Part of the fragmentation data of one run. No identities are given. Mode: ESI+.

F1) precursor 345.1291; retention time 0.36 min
- 328.0828 (25.4)
- 238.9811 (2.6)
- 236.9850 (2.9)
- 185.9822 (5.1)
- 183.9845 (18.0)
- 181.9879 (5.8)
- 152.0614 (100.0)
- 110.0532 (6.9)
- 95.0102 (2.8)
- 93.0145 (6.2)

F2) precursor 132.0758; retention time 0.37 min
- 114.0611 (17.8)
- 90.0511 (100.0)
- 87.0764 (9.0)
- 87.0473 (3.0)
- 86.0927 (81.8)
- 86.0678 (5.9)
- 86.0576 (9.9)
- 69.0747 (4.0)
- 69.0648 (3.1)
- 58.0634 (4.9)

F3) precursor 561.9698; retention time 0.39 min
- 316.9227 (38.1)
- 303.0372 (28.0)
- 296.8653 (55.4)
- 294.8802 (73.6)
- 276.8953 (80.2)
- 272.8304 (35.4)
- 270.8249 (44.1)
- 268.8246 (43.9)
- 114.8955 (66.0)
- 112.8966 (100.0)

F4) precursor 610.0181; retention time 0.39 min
- 347.9290 (35.3)
- 296.8716 (24.5)
- 294.8735 (30.2)
- 292.8742 (100.0)
- 276.9052 (31.5)
- 270.8304 (47.9)
- 268.8318 (24.8)
- 136.9406 (38.5)
- 114.8928 (33.6)
- 112.8950 (53.2)

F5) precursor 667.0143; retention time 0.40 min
- 502.6893 (32.2)
- 412.9158 (34.7)
- 316.9144 (35.3)
- 294.8741 (81.4)
- 292.8755 (100.0)
- 276.9040 (53.1)
- 270.8281 (50.9)
- 234.9121 (31.4)
- 136.9402 (62.9)
- 112.8948 (64.9)

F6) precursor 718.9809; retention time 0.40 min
- 620.8841 (34.8)
- 562.9391 (25.7)
- 554.8615 (51.7)
- 538.8868 (56.4)
- 456.8813 (43.7)
- 440.7432 (25.9)
- 300.9436 (32.0)
- 292.8749 (100.0)
- 276.9025 (35.3)
- 112.8947 (28.9)

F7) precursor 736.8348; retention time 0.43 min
- 736.8328 (100.0)
- 638.8867 (18.6)
- 636.8645 (17.0)
- 556.9202 (20.3)
- 556.8643 (34.0)
- 474.8510 (29.6)
- 398.9154 (17.8)
- 300.9477 (23.0)
- 294.8730 (56.4)
- 292.8780 (20.8)

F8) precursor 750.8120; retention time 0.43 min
- 750.8145 (96.2)
- 652.8347 (56.2)
- 594.8840 (19.3)
- 570.8290 (62.0)
- 554.8571 (51.0)
- 496.8983 (18.6)
- 472.8529 (47.8)
- 456.8822 (25.3)
- 316.9221 (29.6)
- 292.8754 (100.0)

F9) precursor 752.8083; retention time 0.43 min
- 752.8163 (100.0)
- 654.8400 (38.2)
- 572.8323 (47.0)
- 556.8534 (45.4)
- 490.8307 (24.3)
- 474.8576 (40.2)
- 458.8698 (17.8)
- 392.8460 (22.8)
- 294.8727 (66.6)
- 292.8766 (28.7)

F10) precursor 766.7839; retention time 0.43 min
- 766.7896 (100.0)
- 668.8074 (33.5)
- 586.8087 (33.7)
- 570.8329 (45.9)
- 488.8245 (44.0)
- 472.8578 (32.7)
- 390.8536 (16.9)
- 316.9216 (19.8)
- 308.8502 (17.8)
- 292.8761 (47.4)

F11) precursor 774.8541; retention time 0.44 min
- 774.8615 (100.0)
- 676.8741 (39.6)
- 594.8771 (71.3)
- 578.9039 (54.6)
- 496.8995 (68.9)
- 480.9268 (31.3)
- 414.8956 (23.2)
- 398.9220 (22.5)
- 316.9205 (84.6)
- 218.9435 (26.4)

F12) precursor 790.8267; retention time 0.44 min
- 790.8299 (100.0)
- 692.8568 (34.5)
- 610.8514 (60.8)
- 594.8784 (67.9)
- 512.8779 (57.5)
- 496.9019 (51.5)
- 414.8972 (40.6)
- 332.8961 (43.4)
- 316.9203 (74.2)
- 234.9151 (37.4)

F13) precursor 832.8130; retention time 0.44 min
- 832.8124 (100.0)
- 734.8387 (29.0)
- 636.8627 (21.3)
- 578.9103 (26.5)
- 570.8295 (22.9)
- 554.8555 (32.1)
- 472.8577 (34.1)
- 456.8857 (37.7)
- 316.9193 (29.5)
- 292.8802 (37.3)

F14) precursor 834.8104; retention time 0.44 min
- 834.8065 (100.0)
- 785.4581 (33.0)
- 736.8356 (33.0)
- 654.8397 (24.9)
- 572.8206 (26.9)
- 556.8594 (47.0)
- 474.8504 (21.0)
- 316.9180 (35.1)
- 294.8741 (44.7)
- 292.8797 (23.4)

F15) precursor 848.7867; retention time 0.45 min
- 848.7926 (100.0)
- 799.4575 (24.7)
- 750.8121 (64.9)
- 652.8441 (29.6)
- 586.8096 (22.1)
- 570.8317 (41.7)
- 554.8544 (42.5)
- 472.8560 (37.3)
- 316.9202 (21.4)
- 292.8782 (43.6)

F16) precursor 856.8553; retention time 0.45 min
- 856.8561 (100.0)
- 758.8842 (62.9)
- 676.8782 (48.3)
- 660.9019 (29.0)
- 578.9020 (82.2)
- 496.9015 (60.0)
- 480.9258 (63.8)
- 398.9213 (28.3)
- 316.9195 (69.5)
- 300.9459 (23.9)

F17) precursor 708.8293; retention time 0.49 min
- 708.8311 (75.0)
- 610.8532 (100.0)
- 610.8216 (22.7)
- 528.8458 (23.1)
- 512.8728 (66.7)
- 414.9000 (37.4)
- 332.8903 (65.3)
- 316.9173 (32.1)
- 234.9185 (74.7)
- 218.9396 (22.3)

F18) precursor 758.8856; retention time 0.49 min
- 758.8753 (100.0)
- 660.9128 (41.4)
- 660.8901 (35.5)
- 578.9119 (92.5)
- 578.8909 (65.2)
- 562.9223 (65.5)
- 480.9118 (68.1)
- 398.9229 (63.7)
- 316.9197 (62.9)
- 300.9444 (33.4)

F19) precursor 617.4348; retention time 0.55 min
- 617.4360 (100.0)
- 608.9396 (6.3)
- 608.9157 (9.5)
- 581.2278 (7.7)
- 454.1620 (5.5)
- 453.1678 (56.4)
- 425.1340 (38.5)
- 409.1585 (6.5)
- 355.0466 (4.8)
- 297.1271 (4.4)

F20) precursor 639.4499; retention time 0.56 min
- 639.4476 (100.0)
- 630.9178 (6.4)
- 579.0607 (6.2)
- 453.1641 (11.8)
- 445.2391 (23.4)
- 426.1341 (5.3)
- 425.1381 (61.7)
- 416.2122 (13.4)
- 409.1585 (18.7)
- 253.0940 (5.4)

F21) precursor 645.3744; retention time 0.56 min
- 645.3804 (100.0)
- 455.1732 (1.5)
- 454.1711 (3.1)
- 453.1681 (26.2)
- 427.1378 (19.4)
- 426.1531 (3.3)
- 426.1338 (5.2)
- 425.1371 (33.5)
- 409.1647 (2.9)
- 347.0738 (4.7)

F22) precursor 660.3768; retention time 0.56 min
- 660.3802 (100.0)
- 459.2834 (2.0)
- 454.1809 (2.9)
- 454.1699 (8.1)
- 454.1593 (7.1)
- 453.1649 (11.6)
- 432.2440 (0.9)
- 404.2139 (0.9)
- 101.0965 (0.9)
- 59.0517 (1.4)

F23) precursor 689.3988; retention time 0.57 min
- 689.4053 (80.0)
- 453.1684 (100.0)
- 437.1816 (1.4)
- 425.1345 (47.1)
- 303.1590 (4.5)

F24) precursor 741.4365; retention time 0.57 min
- 741.4387 (100.0)
- 739.0696 (3.4)
- 456.1855 (1.4)
- 455.1650 (1.7)
- 454.1672 (10.4)
- 453.1674 (35.5)
- 425.1457 (0.7)
- 425.1305 (4.9)

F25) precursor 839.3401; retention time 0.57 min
- 839.3418 (10.6)
- 453.1684 (100.0)
- 425.1371 (26.7)

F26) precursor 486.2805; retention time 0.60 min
- 486.2802 (100.0)
- 469.3343 (38.9)
- 387.1833 (26.5)
- 371.2236 (8.7)
- 177.1096 (4.0)
- 159.1350 (7.6)
- 133.0953 (3.5)
- 105.0710 (6.1)
- 100.1144 (35.3)
- 89.0640 (5.7)

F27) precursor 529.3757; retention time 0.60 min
- 529.3793 (100.0)
- 520.8724 (31.9)
- 469.2085 (12.1)
- 455.1789 (6.0)
- 455.1563 (8.9)
- 453.1659 (52.8)
- 416.2074 (21.2)
- 415.2073 (5.7)
- 177.1128 (7.4)
- 133.0841 (7.2)

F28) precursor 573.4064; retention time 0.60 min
- 573.4112 (100.0)
- 564.9014 (10.6)
- 564.8873 (6.9)
- 513.1790 (56.6)
- 453.1837 (7.5)
- 453.1562 (6.9)
- 379.1053 (7.3)
- 337.0971 (5.7)
- 219.1512 (6.1)
- 189.1484 (9.7)

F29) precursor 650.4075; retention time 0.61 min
- 650.4056 (100.0)
- 456.1760 (9.4)
- 455.1693 (8.5)
- 454.1722 (10.6)
- 432.2387 (22.7)
- 415.2157 (45.8)
- 281.1449 (7.5)
- 219.1748 (51.4)
- 135.0805 (6.9)
- 119.0860 (8.2)

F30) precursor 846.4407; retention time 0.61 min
- 846.4433 (15.6)
- 432.2386 (40.8)
- 415.2116 (100.0)
- 397.2017 (1.6)
- 295.1177 (1.7)
- 281.1388 (6.8)
- 135.0803 (3.1)
- 119.0861 (11.1)

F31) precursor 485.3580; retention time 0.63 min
- 485.3623 (100.0)
- 476.8466 (73.2)
- 432.3192 (15.2)
- 271.7024 (13.5)
- 171.1446 (9.0)
- 161.1320 (7.0)
- 141.0906 (6.5)
- 103.0818 (6.9)
- 101.0977 (6.4)
- 89.0623 (18.1)

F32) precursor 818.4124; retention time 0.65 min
- 818.4101 (16.9)
- 432.2370 (49.7)
- 415.2116 (100.0)
- 404.2057 (13.0)
- 387.1812 (20.4)
- 295.1146 (1.3)
- 281.1387 (4.9)
- 135.0800 (2.6)
- 119.0856 (9.3)
- 105.0711 (1.1)

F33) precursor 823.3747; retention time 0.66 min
- 823.3679 (26.1)
- 454.1674 (1.8)
- 453.1693 (15.2)
- 437.2325 (1.2)
- 437.1942 (100.0)
- 415.2107 (2.1)
- 409.1613 (19.5)

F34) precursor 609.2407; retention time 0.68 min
- 609.2414 (32.7)
- 453.1648 (1.2)
- 195.0352 (100.0)
- 152.9899 (1.5)
- 134.9778 (1.6)
- 116.9674 (8.3)

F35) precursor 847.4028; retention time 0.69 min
- 433.2421 (42.8)
- 432.2380 (43.4)
- 416.2158 (93.8)
- 415.2115 (100.0)
- 295.1165 (1.6)
- 282.1412 (3.1)
- 281.1380 (7.4)
- 135.0800 (3.7)
- 120.0888 (3.5)
- 119.0855 (14.6)

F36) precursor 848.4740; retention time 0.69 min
- 434.2449 (32.2)
- 433.2422 (49.6)
- 432.2385 (32.7)
- 417.2184 (61.3)
- 416.2156 (100.0)
- 415.2123 (65.4)
- 282.1421 (4.3)
- 281.1385 (5.5)
- 120.0891 (5.5)
- 119.0854 (15.2)

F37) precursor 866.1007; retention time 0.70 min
- 866.0956 (100.0)
- 857.5921 (11.2)
- 454.1701 (25.5)
- 453.1686 (43.1)
- 452.1581 (8.1)
- 451.1482 (12.6)
- 437.2003 (19.0)
- 415.2120 (7.1)
- 203.1643 (2.2)
- 159.1398 (2.9)

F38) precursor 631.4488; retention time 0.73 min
- 631.4512 (49.2)
- 622.9373 (5.6)
- 453.1657 (3.7)
- 437.1925 (100.0)
- 435.8183 (1.1)
- 217.1053 (1.8)
- 203.1647 (1.2)
- 133.0849 (2.0)
- 89.0614 (1.4)

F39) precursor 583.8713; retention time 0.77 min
- 583.8744 (100.0)
- 297.1159 (10.5)
- 267.1528 (5.0)
- 177.1167 (4.0)
- 145.1156 (11.8)
- 89.0575 (7.4)
- 59.0520 (0.8)

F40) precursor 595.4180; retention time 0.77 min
- 595.4222 (100.0)
- 586.9041 (13.3)
- 535.1614 (86.4)
- 491.1300 (15.2)
- 453.1653 (10.3)
- 437.2050 (5.8)
- 401.0921 (8.3)
- 300.7272 (3.6)
- 115.1108 (3.8)
- 89.0599 (3.5)

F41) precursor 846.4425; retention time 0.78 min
- 846.4440 (10.9)
- 432.2382 (33.3)
- 415.2111 (100.0)
- 397.2014 (1.3)
- 295.1179 (1.5)
- 281.1385 (5.9)
- 135.0800 (2.5)
- 119.0858 (9.6)

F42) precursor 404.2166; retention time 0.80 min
- 404.2223 (3.7)
- 387.1948 (100.0)
- 385.9582 (1.0)
- 331.1315 (77.3)
- 275.0689 (6.9)
- 231.0786 (4.3)
- 227.0474 (2.2)
- 175.0158 (20.6)

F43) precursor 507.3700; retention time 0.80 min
- 507.3673 (100.0)
- 498.8682 (33.3)
- 498.8512 (6.9)
- 472.3517 (11.8)
- 425.1411 (29.5)
- 203.1623 (10.3)
- 147.1012 (7.7)
- 103.0755 (5.5)
- 89.0618 (7.7)
- 59.0559 (10.9)

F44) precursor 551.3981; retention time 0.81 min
- 551.3969 (29.7)
- 542.8851 (7.3)
- 491.2520 (1.4)
- 491.1252 (20.0)
- 453.1651 (100.0)
- 451.7345 (1.3)
- 409.1759 (1.1)
- 357.0509 (1.3)
- 136.9411 (1.8)
- 101.0968 (1.2)

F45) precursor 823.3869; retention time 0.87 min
- 823.3747 (61.5)
- 455.2465 (5.6)
- 455.1646 (30.5)
- 454.1668 (12.5)
- 453.1668 (20.9)
- 439.1906 (3.6)
- 437.1936 (100.0)
- 409.2542 (4.2)
- 409.1740 (30.8)
- 409.1369 (2.8)

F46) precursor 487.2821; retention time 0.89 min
- 487.2834 (100.0)
- 469.3252 (2.0)
- 119.0876 (2.2)
- 73.0739 (1.2)
- 59.0622 (16.3)

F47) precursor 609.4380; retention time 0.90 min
- 609.4382 (83.4)
- 600.9259 (10.1)
- 514.3592 (1.5)
- 203.1629 (1.9)
- 195.0356 (100.0)
- 159.1376 (1.5)
- 134.9766 (1.9)
- 133.0851 (1.8)
- 116.9666 (7.6)
- 89.0605 (1.8)

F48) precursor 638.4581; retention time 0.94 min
- 638.4587 (100.0)
- 629.9501 (10.0)
- 361.2768 (2.0)
- 279.0961 (2.3)
- 191.1297 (1.9)
- 159.1387 (2.5)
- 145.1220 (2.0)
- 133.0852 (2.6)
- 89.0605 (2.5)
- 59.0512 (1.8)

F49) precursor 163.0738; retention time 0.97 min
- 163.0771 (68.8)
- 105.0345 (100.0)
- 102.9671 (1.5)
- 77.0400 (62.6)
- 53.0434 (3.9)
- 51.0261 (5.9)
- 50.0181 (1.0)

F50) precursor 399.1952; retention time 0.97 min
- 399.1945 (72.0)
- 343.1289 (100.0)
- 338.9640 (17.5)
- 287.0668 (18.0)
- 256.9682 (4.8)
- 253.1714 (4.4)
- 227.0460 (9.4)
- 175.0150 (5.2)
- 119.0832 (14.0)
- 83.0510 (5.7)

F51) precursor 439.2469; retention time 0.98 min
- 439.2470 (100.0)
- 403.3333 (19.2)
- 359.0079 (72.3)
- 261.1144 (45.2)
- 255.1987 (30.5)
- 239.1519 (29.5)
- 214.9604 (21.0)
- 133.0644 (49.5)
- 119.0845 (88.1)
- 97.0839 (18.8)

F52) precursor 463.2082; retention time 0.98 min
- 463.2108 (100.0)
- 454.8289 (9.4)
- 430.0887 (3.6)
- 428.2452 (5.5)
- 422.1847 (9.0)
- 381.1106 (24.3)
- 365.1510 (8.4)
- 365.1283 (9.8)
- 119.0858 (4.3)
- 59.0622 (37.2)

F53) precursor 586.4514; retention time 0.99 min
- 586.4505 (100.0)
- 569.4255 (16.3)
- 300.1404 (14.7)
- 299.1380 (16.4)
- 217.1800 (3.3)
- 173.1545 (2.2)
- 159.1327 (5.1)
- 145.1224 (2.0)
- 115.1151 (1.9)
- 59.0511 (2.0)

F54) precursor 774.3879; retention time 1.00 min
- 774.3784 (10.0)
- 611.1617 (2.7)
- 432.2388 (40.5)
- 415.2126 (100.0)
- 360.1802 (7.8)
- 343.1498 (9.8)
- 281.1380 (11.7)
- 163.0756 (8.9)
- 133.0728 (3.0)
- 119.0855 (12.8)

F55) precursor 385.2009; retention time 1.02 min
- 368.2780 (6.1)
- 368.2238 (10.8)
- 265.1465 (16.3)
- 251.1238 (63.5)
- 235.1375 (13.9)
- 151.0754 (3.0)
- 133.0954 (3.7)
- 133.0655 (100.0)
- 119.0892 (11.4)
- 105.0735 (7.4)

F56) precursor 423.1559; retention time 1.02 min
- 423.1568 (100.0)
- 406.1648 (12.6)
- 350.0963 (10.2)
- 349.0986 (4.6)
- 294.0397 (4.2)
- 293.0316 (2.7)
- 149.0230 (0.5)

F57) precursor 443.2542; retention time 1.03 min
- 426.3183 (27.2)
- 398.2068 (48.8)
- 389.3388 (37.2)
- 341.2407 (34.8)
- 263.1252 (21.4)
- 136.0818 (13.2)
- 119.0850 (29.8)
- 101.1173 (11.4)
- 100.1117 (46.7)
- 59.0625 (100.0)

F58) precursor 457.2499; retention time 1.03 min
- 457.2486 (100.0)
- 440.2713 (2.8)
- 404.3300 (3.6)
- 397.2328 (3.5)
- 355.2230 (5.0)
- 337.2045 (12.6)
- 161.1329 (10.8)
- 133.0986 (2.4)
- 119.0852 (3.5)
- 59.0633 (19.4)

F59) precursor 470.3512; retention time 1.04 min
- 470.3564 (100.0)
- 461.8383 (30.2)
- 453.3597 (25.7)
- 453.3416 (17.9)
- 453.3083 (13.4)
- 435.3436 (27.3)
- 417.3249 (22.3)
- 399.3251 (22.0)
- 389.3427 (21.4)
- 184.0716 (11.6)

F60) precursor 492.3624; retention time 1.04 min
- 492.3636 (100.0)
- 483.8462 (46.7)
- 475.2971 (61.7)
- 475.2314 (18.6)
- 474.3017 (28.6)
- 419.2251 (20.6)
- 307.1133 (13.6)
- 251.0472 (14.7)
- 184.0712 (33.3)
- 115.1100 (14.1)

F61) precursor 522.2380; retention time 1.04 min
- 522.2444 (19.4)
- 513.3730 (3.1)
- 505.2141 (10.8)
- 466.1692 (2.3)
- 449.1476 (100.0)
- 393.0874 (33.4)
- 337.0221 (9.7)
- 260.9919 (5.7)
- 163.0152 (1.9)
- 105.0715 (3.0)

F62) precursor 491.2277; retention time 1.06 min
- 491.2321 (100.0)
- 473.3576 (11.6)
- 388.2051 (2.6)
- 59.0703 (1.5)
- 59.0616 (6.9)

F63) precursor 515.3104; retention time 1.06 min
- 515.3111 (100.0)
- 416.2147 (2.1)
- 321.2502 (2.4)
- 133.0979 (0.8)
- 133.0678 (0.5)
- 119.0860 (2.1)
- 101.1177 (0.9)
- 100.1141 (3.7)
- 59.0868 (0.5)
- 59.0632 (16.8)

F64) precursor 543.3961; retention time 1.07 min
- 543.4006 (100.0)
- 534.8844 (26.3)
- 526.2056 (6.8)
- 526.1821 (9.9)
- 525.3185 (30.0)
- 487.1076 (14.2)
- 470.1118 (8.9)
- 185.0788 (22.0)
- 184.0739 (67.6)
- 104.1091 (10.8)

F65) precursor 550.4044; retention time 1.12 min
- 550.4097 (100.0)
- 541.8895 (21.8)
- 533.3878 (7.0)
- 533.2546 (13.2)
- 505.2242 (17.2)
- 477.1599 (6.3)
- 399.1821 (9.2)
- 265.1084 (5.9)
- 159.1374 (5.4)
- 119.0478 (5.1)

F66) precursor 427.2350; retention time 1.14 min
- 427.2342 (100.0)
- 418.3109 (1.8)
- 410.3271 (1.2)
- 367.0653 (1.1)
- 324.3231 (1.7)
- 307.2232 (1.7)
- 232.9959 (1.8)
- 176.9416 (1.2)
- 145.0859 (2.1)
- 59.0624 (37.5)

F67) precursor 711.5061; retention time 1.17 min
- 711.5076 (100.0)
- 651.1413 (1.4)
- 416.2186 (5.1)
- 279.1779 (1.8)
- 235.1530 (4.1)
- 217.1855 (3.1)
- 205.1461 (3.0)
- 203.1548 (0.8)
- 195.0404 (2.5)
- 59.0512 (2.6)

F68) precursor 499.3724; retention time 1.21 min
- 499.3737 (100.0)
- 490.8719 (11.2)
- 490.8468 (25.1)
- 482.3907 (8.3)
- 473.8358 (5.5)
- 373.9776 (7.3)
- 173.1537 (6.6)
- 87.0821 (5.9)
- 59.0594 (1.9)
- 59.0524 (8.2)

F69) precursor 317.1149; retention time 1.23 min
- 317.1159 (100.0)
- 300.2627 (23.8)
- 282.2488 (9.4)
- 274.9908 (6.5)
- 274.9746 (3.5)
- 264.2404 (8.7)
- 256.9638 (31.2)
- 246.2380 (5.6)
- 214.9719 (4.2)
- 196.9433 (4.5)

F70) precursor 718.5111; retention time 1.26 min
- 718.5163 (100.0)
- 701.4837 (21.7)
- 547.3310 (23.4)
- 275.2724 (6.0)
- 177.1096 (2.4)
- 159.1383 (5.2)
- 133.0850 (8.2)
- 89.0657 (6.9)

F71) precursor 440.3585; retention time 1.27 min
- 440.3538 (100.0)
- 423.3288 (79.5)
- 405.3503 (12.4)
- 405.2580 (7.5)
- 283.1876 (9.4)
- 283.1732 (19.8)
- 273.1521 (23.5)
- 133.0874 (14.1)
- 133.0645 (10.7)
- 71.0980 (6.2)

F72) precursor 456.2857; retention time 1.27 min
- 456.2827 (100.0)
- 447.8396 (6.0)
- 439.2785 (5.9)
- 421.3317 (2.9)
- 403.3269 (3.6)
- 375.3187 (4.1)
- 156.1390 (21.0)
- 121.1056 (3.1)
- 60.0652 (2.4)
- 59.0623 (12.8)

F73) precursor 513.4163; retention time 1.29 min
- 513.4152 (100.0)
- 496.3575 (24.7)
- 478.3926 (72.8)
- 460.3816 (27.2)
- 317.2669 (30.1)
- 299.2535 (24.7)
- 281.2473 (75.7)
- 263.2393 (21.4)
- 184.0753 (19.0)
- 59.0633 (33.5)

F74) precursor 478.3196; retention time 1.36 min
- 478.3202 (100.0)
- 460.2876 (10.9)
- 434.2568 (1.2)
- 420.2352 (3.2)
- 337.2744 (42.2)
- 329.2023 (1.6)
- 306.2778 (2.0)
- 263.2275 (3.8)
- 123.1169 (1.0)
- 121.1004 (1.2)

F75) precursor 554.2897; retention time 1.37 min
- 554.2941 (54.6)
- 537.4097 (31.8)
- 537.3459 (3.6)
- 519.3992 (52.1)
- 501.3967 (13.8)
- 413.2693 (100.0)
- 343.2576 (4.3)
- 277.2101 (5.2)
- 129.0681 (6.2)
- 100.1134 (3.8)

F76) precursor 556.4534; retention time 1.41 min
- 539.4277 (49.5)
- 521.4213 (100.0)
- 503.4146 (33.6)
- 485.4080 (7.9)
- 467.3914 (8.4)
- 391.3598 (7.3)
- 345.2740 (5.2)
- 343.2551 (5.8)
- 279.2361 (10.0)
- 223.1707 (6.7)

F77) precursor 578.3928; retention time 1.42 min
- 578.3951 (10.7)
- 561.2837 (1.6)
- 561.2598 (1.5)
- 520.3404 (100.0)
- 502.3289 (4.9)
- 451.1628 (3.5)
- 184.0741 (11.3)
- 104.1089 (2.7)

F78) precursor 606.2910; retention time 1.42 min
- 606.2916 (100.0)
- 588.3029 (5.6)
- 571.4280 (4.1)
- 548.3318 (16.2)
- 547.2259 (49.4)
- 477.3391 (2.5)
- 184.0748 (11.6)
- 171.1377 (1.5)
- 104.1090 (5.8)
- 59.0636 (0.9)

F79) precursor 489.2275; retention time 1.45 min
- 489.2272 (100.0)
- 472.2839 (6.9)
- 416.2090 (4.3)
- 310.1779 (3.3)
- 250.1214 (3.5)
- 249.1135 (7.9)
- 134.0671 (2.7)
- 133.0652 (4.6)
- 119.0853 (3.6)
- 59.0631 (36.6)

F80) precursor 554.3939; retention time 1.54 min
- 554.3967 (16.0)
- 537.4116 (5.7)
- 519.4037 (8.6)
- 519.3578 (1.2)
- 501.3805 (1.6)
- 496.3404 (100.0)
- 478.3273 (3.6)
- 413.2682 (4.5)
- 279.2343 (1.5)
- 184.0731 (36.5)

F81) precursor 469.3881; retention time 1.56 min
- 469.3947 (100.0)
- 451.3877 (10.4)
- 433.3726 (95.0)
- 415.3570 (89.5)
- 405.3774 (11.2)
- 397.3510 (17.2)
- 367.3607 (15.2)
- 349.3399 (15.3)
- 349.1728 (10.8)
- 291.2347 (29.9)

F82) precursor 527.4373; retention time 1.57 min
- 527.4418 (100.0)
- 518.3347 (1.9)
- 510.3919 (1.3)
- 510.3616 (1.9)
- 502.3286 (1.3)
- 386.2721 (1.7)
- 327.2185 (2.6)
- 195.0401 (2.5)
- 184.0713 (2.3)
- 59.0633 (21.2)

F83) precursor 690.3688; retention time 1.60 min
- 690.3685 (10.2)
- 505.3083 (5.5)
- 504.3136 (2.8)
- 503.3026 (1.6)
- 496.3410 (100.0)
- 478.3375 (5.2)
- 411.0533 (1.4)
- 184.0738 (21.5)
- 133.0872 (2.2)
- 89.0640 (1.9)

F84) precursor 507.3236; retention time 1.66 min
- 507.3277 (100.0)
- 498.3221 (6.0)
- 496.3388 (63.7)
- 480.2820 (4.7)
- 478.3503 (5.3)
- 478.3321 (9.5)
- 459.2477 (22.0)
- 195.0354 (6.7)
- 184.0735 (18.8)
- 104.1069 (10.5)

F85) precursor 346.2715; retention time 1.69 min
- 329.2719 (100.0)
- 329.0913 (42.8)
- 286.0731 (99.9)
- 265.2158 (51.3)
- 247.1783 (24.8)
- 237.1671 (36.4)
- 175.1470 (20.8)
- 159.1192 (39.7)
- 98.9960 (39.2)
- 98.9855 (23.5)

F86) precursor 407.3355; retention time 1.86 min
- 407.3302 (100.0)
- 347.1891 (16.7)
- 326.2338 (9.5)
- 298.0850 (15.5)
- 282.0560 (11.3)
- 239.1451 (37.6)
- 207.0336 (16.1)
- 149.0245 (31.7)
- 133.0863 (22.6)
- 89.0630 (9.5)

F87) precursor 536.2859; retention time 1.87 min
- 536.2929 (100.0)
- 519.4203 (5.9)
- 519.4033 (17.6)
- 501.3939 (16.8)
- 491.2357 (25.1)
- 477.2194 (12.0)
- 477.1839 (7.1)
- 435.1685 (41.5)
- 228.9994 (12.4)
- 183.0413 (7.6)

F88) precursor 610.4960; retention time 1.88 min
- 593.4773 (59.9)
- 575.4655 (100.0)
- 557.4575 (45.8)
- 539.4474 (8.0)
- 521.4352 (4.2)
- 463.3445 (3.5)
- 435.3512 (8.6)
- 403.3555 (9.0)
- 389.3401 (7.4)
- 279.2331 (11.6)

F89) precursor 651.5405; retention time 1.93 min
- 651.5313 (100.0)
- 616.3811 (0.8)
- 615.4354 (0.8)
- 561.3059 (0.7)
- 531.3134 (0.7)
- 467.1574 (1.1)
- 385.2495 (0.6)
- 237.0853 (0.8)
- 184.0725 (1.3)
- 59.0625 (11.0)

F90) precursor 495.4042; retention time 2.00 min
- 495.4086 (100.0)
- 478.3937 (10.1)
- 477.4012 (55.6)
- 477.3784 (10.1)
- 477.3586 (7.6)
- 477.2045 (7.6)
- 459.3921 (8.3)
- 441.3771 (41.3)
- 435.2433 (9.7)
- 317.2494 (10.3)

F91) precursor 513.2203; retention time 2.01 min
- 513.2196 (80.2)
- 496.4102 (3.6)
- 457.1516 (100.0)
- 432.3942 (4.2)
- 319.1978 (7.7)
- 250.9892 (5.8)
- 232.9838 (6.6)
- 195.0360 (4.4)
- 186.0770 (3.5)
- 184.0743 (4.7)

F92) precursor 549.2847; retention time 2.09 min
- 532.2770 (100.0)
- 531.3690 (12.2)
- 490.2412 (60.2)
- 489.2429 (11.7)
- 437.1950 (12.7)
- 195.0354 (8.2)
- 184.0736 (29.5)
- 119.0848 (26.3)
- 104.1074 (19.1)
- 59.0632 (11.9)

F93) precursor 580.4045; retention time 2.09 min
- 563.4325 (1.7)
- 545.4431 (2.3)
- 522.3555 (100.0)
- 517.4280 (4.1)
- 504.3421 (4.3)
- 237.1638 (1.1)
- 184.0740 (31.8)
- 104.1070 (2.9)
- 59.0624 (3.2)

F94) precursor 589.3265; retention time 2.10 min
- 589.3273 (100.0)
- 587.4443 (1.6)
- 572.2808 (0.6)
- 532.3375 (0.7)
- 531.2739 (0.6)
- 529.3338 (0.7)
- 395.0662 (0.5)
- 263.1283 (0.7)
- 59.0625 (10.1)

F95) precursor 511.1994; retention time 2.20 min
- 511.1962 (100.0)
- 493.3509 (23.0)
- 492.3457 (4.7)
- 455.1362 (37.1)
- 328.2952 (3.5)
- 185.0760 (15.6)
- 184.0741 (59.2)
- 105.1111 (3.6)
- 104.1085 (13.2)
- 86.0980 (3.2)

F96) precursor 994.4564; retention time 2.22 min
- 994.4529 (38.7)
- 977.4255 (10.8)
- 921.3669 (6.7)
- 865.2975 (10.6)
- 506.2411 (33.9)
- 489.2171 (100.0)
- 433.1556 (37.8)
- 377.0925 (20.3)
- 321.0291 (1.9)

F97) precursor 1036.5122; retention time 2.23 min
- 1036.5074 (28.3)
- 548.3004 (40.8)
- 547.2710 (2.1)
- 531.2743 (100.0)
- 489.2168 (1.4)
- 411.1819 (3.1)
- 397.2004 (5.5)
- 307.1189 (1.8)
- 263.1290 (1.5)
- 119.0869 (3.2)

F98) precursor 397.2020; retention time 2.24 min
- 380.2062 (22.2)
- 356.2272 (30.5)
- 352.3114 (28.4)
- 315.1651 (43.4)
- 314.2053 (33.1)
- 296.1999 (72.1)
- 295.1917 (31.1)
- 150.0287 (19.1)
- 149.0247 (21.9)
- 119.0867 (100.0)

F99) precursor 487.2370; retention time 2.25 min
- 487.2378 (100.0)
- 443.3366 (1.4)
- 427.0063 (1.4)
- 281.0706 (20.1)
- 235.1095 (40.2)
- 232.9858 (2.1)
- 217.1013 (10.1)
- 197.0137 (1.4)
- 151.0519 (6.5)
- 133.0423 (1.6)

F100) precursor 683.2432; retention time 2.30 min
- 683.2444 (100.0)
- 641.2180 (6.7)
- 623.3499 (3.4)
- 623.2297 (4.1)
- 623.2084 (4.9)
- 445.0210 (14.5)
- 427.0125 (27.1)
- 324.9078 (4.1)
- 195.0363 (57.7)
- 116.9670 (3.9)

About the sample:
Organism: Homo sapiens
Clinical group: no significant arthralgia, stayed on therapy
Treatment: before aromatase inhibitor therapy
Time: baseline
Method: positive mode
Material: serum
Data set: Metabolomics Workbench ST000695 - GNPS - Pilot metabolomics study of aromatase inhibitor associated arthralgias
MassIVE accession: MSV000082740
